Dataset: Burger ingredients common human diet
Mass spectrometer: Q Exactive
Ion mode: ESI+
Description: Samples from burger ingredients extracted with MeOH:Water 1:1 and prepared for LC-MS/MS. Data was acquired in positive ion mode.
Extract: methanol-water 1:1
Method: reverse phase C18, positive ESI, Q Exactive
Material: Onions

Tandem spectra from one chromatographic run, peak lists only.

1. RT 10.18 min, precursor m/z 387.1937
	57.0705 : 9
	71.0495 : 9
	83.0494 : 16
	101.0598 : 7
	175.0157 : 64
	227.0468 : 4
	231.0782 : 9
	275.0684 : 15
	331.1310 : 100
	387.1939 : 17

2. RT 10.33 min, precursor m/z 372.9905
	73.0109 : 19
	75.0267 : 6
	91.0213 : 7
	97.0647 : 3
	104.9829 : 40
	106.9983 : 16
	113.0421 : 100
	115.0576 : 3
	135.9470 : 3
	136.9550 : 41
	145.0140 : 9
	147.0296 : 14
	168.9271 : 21
	176.9859 : 3

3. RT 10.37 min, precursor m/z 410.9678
	104.9438 : 4
	111.9954 : 36
	152.0266 : 3
	153.0350 : 9
	216.9583 : 6
	216.9789 : 100
	241.0334 : 21
	305.9852 : 21

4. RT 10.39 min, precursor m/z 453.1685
	59.0613 : 5
	75.9000 : 4
	91.8857 : 5
	105.0704 : 16
	106.0735 : 5
	111.9959 : 7
	113.0421 : 6
	211.7878 : 5
	214.2644 : 6
	216.9792 : 10
	217.9822 : 11
	232.0186 : 5
	431.4743 : 5
	453.1681 : 100

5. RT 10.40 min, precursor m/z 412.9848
	111.9955 : 45
	113.0033 : 92
	113.0421 : 22
	131.0529 : 14
	148.9411 : 7
	153.0346 : 17
	170.0722 : 7
	216.9790 : 30
	217.9865 : 50
	218.9746 : 13
	218.9936 : 38
	282.9385 : 100
	298.9593 : 8
	306.9931 : 9
	322.9695 : 15
	412.9859 : 14

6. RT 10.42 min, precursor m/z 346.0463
	73.0110 : 13
	81.0702 : 9
	82.0779 : 7
	83.0858 : 4
	88.1084 : 4
	101.0423 : 6
	102.9674 : 6
	104.9830 : 44
	113.0420 : 100
	114.0508 : 5
	115.0579 : 24
	136.9550 : 75
	145.0142 : 23
	146.0217 : 20
	147.0299 : 37
	168.9267 : 6
	210.9745 : 23
	226.9690 : 17
	337.9834 : 4

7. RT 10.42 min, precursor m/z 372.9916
	73.0110 : 17
	75.0266 : 3
	91.0215 : 3
	97.0649 : 9
	104.9829 : 33
	106.9986 : 8
	113.0421 : 100
	129.0369 : 6
	136.9550 : 36
	145.0143 : 14
	147.0299 : 9
	168.9271 : 20

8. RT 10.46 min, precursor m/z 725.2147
	77.8770 : 4
	111.9947 : 4
	113.0033 : 9
	126.8640 : 5
	175.9330 : 4
	216.9782 : 10
	282.9385 : 15
	305.9852 : 7
	335.1801 : 6
	335.2201 : 100
	412.9831 : 12

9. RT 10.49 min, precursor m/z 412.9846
	52.9242 : 5
	54.0179 : 5
	111.9955 : 60
	112.0026 : 9
	113.0033 : 100
	113.0422 : 25
	131.0531 : 9
	153.0349 : 15
	208.0412 : 7
	215.1265 : 6
	216.9790 : 86
	217.9867 : 13
	218.9749 : 10
	218.9947 : 25
	241.0313 : 14
	259.0266 : 8
	282.9388 : 85
	283.9327 : 6
	305.9847 : 20
	412.9837 : 21

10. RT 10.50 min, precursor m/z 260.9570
	58.9956 : 4
	61.0113 : 5
	73.0110 : 63
	75.0267 : 15
	78.9673 : 7
	80.9466 : 3
	91.0214 : 9
	102.9675 : 3
	103.9749 : 6
	104.9829 : 100
	105.9907 : 8
	106.9985 : 39
	113.0421 : 3
	122.9932 : 3
	135.9470 : 4
	136.9550 : 47
	138.9708 : 7
	147.0300 : 7
	168.9271 : 22

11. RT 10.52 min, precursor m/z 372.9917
	69.0703 : 3
	73.0110 : 16
	75.0266 : 4
	91.0213 : 4
	97.0649 : 9
	104.9829 : 34
	106.9986 : 10
	113.0421 : 100
	129.0370 : 4
	136.9550 : 40
	145.0142 : 15
	147.0300 : 11
	168.9271 : 22
	176.9865 : 3

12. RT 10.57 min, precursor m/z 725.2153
	113.0034 : 15
	217.9893 : 4
	218.9944 : 5
	244.9911 : 4
	275.0907 : 4
	282.9377 : 21
	335.2197 : 100
	340.1048 : 4
	412.9844 : 21
	430.9492 : 4
	497.3933 : 5

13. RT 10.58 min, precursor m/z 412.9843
	69.0704 : 3
	91.8877 : 5
	111.9956 : 18
	113.0033 : 100
	113.0421 : 9
	131.0525 : 4
	133.0650 : 4
	153.0343 : 5
	216.9788 : 11
	217.9878 : 9
	218.9944 : 34
	259.0267 : 5
	282.9389 : 93
	412.9855 : 24

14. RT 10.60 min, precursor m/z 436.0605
	73.0110 : 14
	75.0268 : 6
	97.0653 : 10
	104.9828 : 17
	106.9986 : 5
	113.0421 : 100
	129.0370 : 20
	131.0532 : 8
	136.9550 : 46
	138.9707 : 4
	145.0143 : 12
	147.0302 : 11
	168.9269 : 25
	169.0301 : 9
	171.0849 : 7
	193.9899 : 7
	257.0279 : 27
	260.9590 : 5
	267.0016 : 12
	300.9901 : 8
	321.9811 : 10
	394.9950 : 6

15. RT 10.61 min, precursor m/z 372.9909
	69.0704 : 4
	73.0110 : 23
	75.0266 : 3
	97.0650 : 5
	103.9752 : 4
	104.9829 : 28
	106.9986 : 8
	113.0421 : 100
	129.0370 : 9
	136.9550 : 35
	145.0143 : 12
	147.0299 : 9
	168.9272 : 16
	171.0839 : 3

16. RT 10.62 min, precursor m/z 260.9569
	61.0111 : 5
	73.0110 : 60
	75.0267 : 13
	78.9675 : 5
	81.0702 : 4
	91.0214 : 7
	103.9750 : 4
	104.9829 : 100
	105.9908 : 11
	106.9986 : 50
	122.9931 : 4
	135.9474 : 5
	136.9550 : 51
	138.9705 : 6
	147.0299 : 10
	168.9272 : 23
	198.8842 : 3

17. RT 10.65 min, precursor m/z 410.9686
	111.9954 : 27
	113.0422 : 5
	142.9991 : 3
	151.0194 : 11
	152.0269 : 5
	153.0348 : 12
	201.0020 : 9
	216.9790 : 100
	232.9739 : 8
	241.0332 : 54
	242.0415 : 4
	298.9731 : 3
	305.9852 : 38

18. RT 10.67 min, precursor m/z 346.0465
	58.9956 : 5
	73.0110 : 17
	81.0700 : 7
	82.0779 : 4
	83.0858 : 4
	91.0213 : 5
	101.0419 : 3
	102.9672 : 9
	104.9829 : 40
	113.0421 : 100
	114.0501 : 7
	115.0578 : 28
	136.9550 : 76
	145.0142 : 29
	146.0220 : 17
	147.0300 : 35
	168.9272 : 10
	210.9742 : 26
	226.9691 : 9

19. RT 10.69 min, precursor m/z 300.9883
	58.9956 : 8
	73.0111 : 29
	78.9675 : 4
	81.0702 : 10
	82.0780 : 9
	83.0858 : 5
	87.0265 : 4
	91.0213 : 6
	101.0421 : 5
	102.9672 : 5
	103.9751 : 4
	104.9829 : 62
	113.0421 : 100
	114.0499 : 7
	115.0578 : 20
	116.9829 : 4
	136.9550 : 69
	145.0142 : 24
	146.0221 : 22
	147.0300 : 28
	168.9272 : 10
	210.9741 : 6

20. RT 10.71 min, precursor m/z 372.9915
	73.0110 : 13
	97.0652 : 5
	104.9829 : 19
	106.9984 : 5
	113.0421 : 100
	129.0371 : 6
	136.9550 : 32
	145.0143 : 13
	147.0301 : 6
	168.9271 : 15
	171.0840 : 3
	219.0335 : 3
	282.9784 : 4

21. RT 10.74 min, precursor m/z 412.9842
	61.0939 : 4
	91.8901 : 6
	111.9956 : 19
	113.0034 : 80
	113.0422 : 17
	119.0858 : 5
	131.0532 : 6
	145.0143 : 5
	151.0191 : 9
	153.0344 : 5
	169.0455 : 5
	197.7771 : 5
	201.0016 : 6
	216.9789 : 57
	241.0331 : 32
	259.0249 : 9
	282.9392 : 100
	305.9854 : 19
	343.8514 : 5
	412.9840 : 24

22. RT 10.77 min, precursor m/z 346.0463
	58.9955 : 3
	73.0110 : 20
	81.0701 : 10
	82.0779 : 6
	91.0215 : 3
	101.0422 : 7
	102.9672 : 9
	104.9829 : 46
	106.9988 : 4
	113.0421 : 100
	114.0499 : 9
	115.0578 : 36
	116.9828 : 6
	136.9550 : 79
	145.0142 : 34
	146.0220 : 15
	147.0299 : 37
	168.9276 : 13
	210.9744 : 26
	226.9690 : 20
	300.9884 : 3

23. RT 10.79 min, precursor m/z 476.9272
	69.0706 : 7
	97.0652 : 4
	111.9956 : 16
	113.0033 : 100
	113.0423 : 10
	128.9809 : 4
	129.0372 : 5
	131.0528 : 3
	175.9402 : 6
	176.9479 : 5
	208.9203 : 9
	281.9315 : 16
	282.9386 : 13
	370.9382 : 10
	386.9142 : 16

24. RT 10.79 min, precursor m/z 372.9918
	73.0110 : 10
	97.0649 : 6
	104.9829 : 17
	113.0421 : 100
	129.0370 : 8
	136.9550 : 34
	145.0142 : 17
	147.0299 : 6
	168.9270 : 13
	171.0838 : 5
	187.0612 : 4
	219.0332 : 4
	282.9780 : 4

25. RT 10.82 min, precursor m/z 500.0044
	73.0110 : 17
	97.0648 : 17
	102.9672 : 22
	104.9829 : 42
	113.0420 : 57
	116.9829 : 41
	118.9983 : 15
	135.9473 : 35
	136.9550 : 82
	144.0063 : 40
	145.0143 : 100
	146.0222 : 16
	147.0298 : 49
	168.9270 : 40
	176.9865 : 22
	179.0018 : 28
	200.8988 : 18
	208.9584 : 82
	210.9740 : 58
	226.9692 : 65
	242.9459 : 29
	348.9559 : 18

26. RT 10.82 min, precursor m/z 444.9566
	111.9954 : 11
	113.0033 : 29
	113.0421 : 8
	131.0524 : 12
	145.0141 : 3
	153.0349 : 33
	174.9321 : 7
	216.9799 : 6
	217.9866 : 26
	249.9592 : 25
	250.9663 : 30
	290.9972 : 4
	314.9108 : 100
	338.9642 : 10
	354.9427 : 9
	444.9551 : 18

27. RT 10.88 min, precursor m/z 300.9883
	58.9955 : 7
	73.0110 : 27
	81.0701 : 9
	82.0779 : 10
	83.0858 : 5
	87.0264 : 4
	91.0213 : 5
	101.0421 : 5
	102.9672 : 5
	104.9829 : 64
	112.0342 : 5
	113.0421 : 100
	114.0499 : 7
	115.0577 : 19
	116.9828 : 5
	136.9550 : 65
	145.0142 : 26
	146.0220 : 23
	147.0298 : 29
	168.9270 : 11
	210.9740 : 5
	226.9691 : 5

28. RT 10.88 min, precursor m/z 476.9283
	89.0598 : 10
	111.9955 : 6
	113.0033 : 100
	113.0421 : 7
	128.9806 : 4
	133.0864 : 4
	175.9393 : 6
	208.9197 : 9
	281.9309 : 14
	282.9385 : 3
	322.9695 : 5
	370.9388 : 10
	386.9134 : 12

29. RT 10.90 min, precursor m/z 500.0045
	73.0110 : 20
	97.0650 : 15
	102.9671 : 19
	104.9829 : 53
	113.0421 : 67
	115.0575 : 17
	116.9829 : 35
	118.9985 : 13
	135.9470 : 31
	136.9550 : 98
	144.0062 : 37
	145.0142 : 100
	146.0220 : 17
	147.0298 : 64
	168.9271 : 42
	176.9856 : 26
	179.0022 : 34
	200.8992 : 16
	208.9585 : 67
	210.9740 : 82
	226.9688 : 79
	242.9460 : 22

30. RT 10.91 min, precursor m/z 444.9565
	69.0703 : 4
	111.9956 : 10
	113.0032 : 32
	113.0422 : 21
	129.0369 : 5
	131.0526 : 10
	136.9556 : 4
	145.0142 : 5
	153.0347 : 16
	161.0098 : 4
	174.9321 : 5
	202.9501 : 4
	216.9784 : 4
	217.9872 : 12
	249.9589 : 15
	250.9656 : 20
	290.9984 : 10
	312.3531 : 4
	314.9106 : 100
	354.9420 : 4
	387.2972 : 4
	444.9547 : 18

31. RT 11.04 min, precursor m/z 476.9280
	111.9955 : 14
	113.0032 : 100
	113.0420 : 17
	145.0145 : 5
	175.9396 : 3
	208.9198 : 8
	281.9298 : 13
	282.9391 : 15
	322.9703 : 23
	346.8817 : 4
	370.9372 : 6
	386.9136 : 8
	476.9276 : 3

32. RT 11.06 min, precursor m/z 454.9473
	73.0110 : 25
	91.0214 : 16
	102.9671 : 23
	104.9829 : 50
	113.0421 : 62
	115.0577 : 24
	116.9828 : 25
	135.9471 : 14
	136.9550 : 100
	144.0064 : 20
	145.0142 : 62
	146.0221 : 12
	147.0299 : 51
	152.9498 : 12
	168.9271 : 45
	176.9861 : 13
	179.0018 : 15
	185.0068 : 12
	208.9586 : 22
	210.9739 : 32
	226.9692 : 43
	242.9461 : 22

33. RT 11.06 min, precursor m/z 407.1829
	63.0369 : 4
	73.0113 : 14
	75.0425 : 4
	91.0215 : 13
	91.8882 : 9
	100.9106 : 5
	104.9832 : 16
	113.0420 : 50
	124.9898 : 6
	129.0377 : 7
	136.9558 : 21
	138.9509 : 18
	246.0964 : 5
	407.1825 : 100

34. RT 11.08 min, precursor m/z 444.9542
	111.9959 : 9
	113.0032 : 34
	113.0421 : 25
	145.0137 : 7
	153.0345 : 7
	161.0098 : 10
	173.2162 : 7
	217.9868 : 15
	250.9668 : 18
	257.9425 : 6
	291.0004 : 11
	314.9114 : 100
	444.9608 : 8

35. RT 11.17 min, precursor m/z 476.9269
	73.0021 : 6
	73.0107 : 7
	101.0423 : 7
	111.9954 : 48
	113.0033 : 98
	113.0420 : 57
	131.0522 : 8
	145.0144 : 13
	153.0353 : 7
	164.9885 : 7
	207.9113 : 8
	208.9214 : 7
	217.9870 : 100
	281.9316 : 27
	282.9397 : 9
	322.9706 : 28
	329.2051 : 7
	333.4078 : 8
	346.8825 : 35
	370.9388 : 12
	386.9132 : 10
	476.9236 : 11

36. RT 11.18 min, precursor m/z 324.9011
	69.0703 : 4
	73.0110 : 59
	75.0266 : 26
	78.9674 : 10
	80.9471 : 5
	81.0705 : 5
	90.0138 : 5
	91.0214 : 19
	102.9672 : 75
	103.9754 : 13
	104.9829 : 51
	105.9906 : 5
	106.9991 : 4
	113.0423 : 16
	122.9938 : 6
	129.0370 : 6
	131.0532 : 4
	135.9473 : 6
	136.9550 : 100
	168.9272 : 28
	200.8994 : 14
	232.8701 : 4

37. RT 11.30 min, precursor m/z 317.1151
	91.8898 : 15
	113.0427 : 14
	114.8642 : 13
	186.9685 : 17
	196.9745 : 62
	219.9899 : 100
	246.0300 : 19
	274.0226 : 35
	276.0541 : 76

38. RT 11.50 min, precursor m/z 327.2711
	69.0704 : 3
	77.0057 : 27
	83.0858 : 4
	95.0161 : 100
	97.1014 : 4
	109.0318 : 3
	118.0320 : 7
	327.2726 : 42

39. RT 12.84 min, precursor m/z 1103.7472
	79.8874 : 7
	91.8891 : 13
	203.1345 : 7
	336.4034 : 7
	441.2980 : 100
	479.0718 : 8
	516.9960 : 9
	685.4352 : 26
	730.7993 : 8
	750.5507 : 7

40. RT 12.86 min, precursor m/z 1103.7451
	91.8863 : 12
	91.8913 : 10
	233.8616 : 7
	263.8915 : 7
	268.8970 : 6
	441.2970 : 100
	598.0885 : 8
	685.4361 : 26

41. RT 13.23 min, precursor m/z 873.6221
	217.8445 : 5
	333.7439 : 7
	353.2888 : 6
	427.2824 : 10
	441.2976 : 100
	455.3128 : 91
	469.3296 : 8
	543.3126 : 6
	559.0026 : 6
	741.5892 : 6

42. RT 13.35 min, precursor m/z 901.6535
	86.1174 : 9
	116.9769 : 7
	165.9097 : 10
	244.8743 : 7
	455.3141 : 100
	469.3268 : 82
	664.9081 : 10
	884.6420 : 9

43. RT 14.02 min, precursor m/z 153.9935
	71.9406 : 4
	79.9969 : 3
	80.9956 : 6
	89.0021 : 33
	90.0009 : 62
	92.0059 : 12
	98.0074 : 12
	99.0061 : 19
	101.0112 : 100
	110.0165 : 8
	112.0181 : 13
	112.9669 : 5
	113.0167 : 29
	117.9596 : 12
	118.9600 : 5
	119.9572 : 17
	135.9704 : 6
	137.9677 : 9
	140.9757 : 4
	142.9733 : 6

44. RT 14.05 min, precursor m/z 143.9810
	56.9654 : 5
	61.9283 : 15
	70.0130 : 12
	79.0182 : 37
	80.0347 : 6
	88.0234 : 12
	91.0281 : 6
	102.9545 : 23
	120.9651 : 100
	143.9812 : 11

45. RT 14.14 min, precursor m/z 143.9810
	56.9653 : 13
	70.0130 : 43
	71.0110 : 4
	79.0182 : 100
	80.0161 : 7
	82.0225 : 3
	88.0233 : 30
	91.0279 : 13
	100.0333 : 4
	102.9545 : 6
	120.9650 : 23
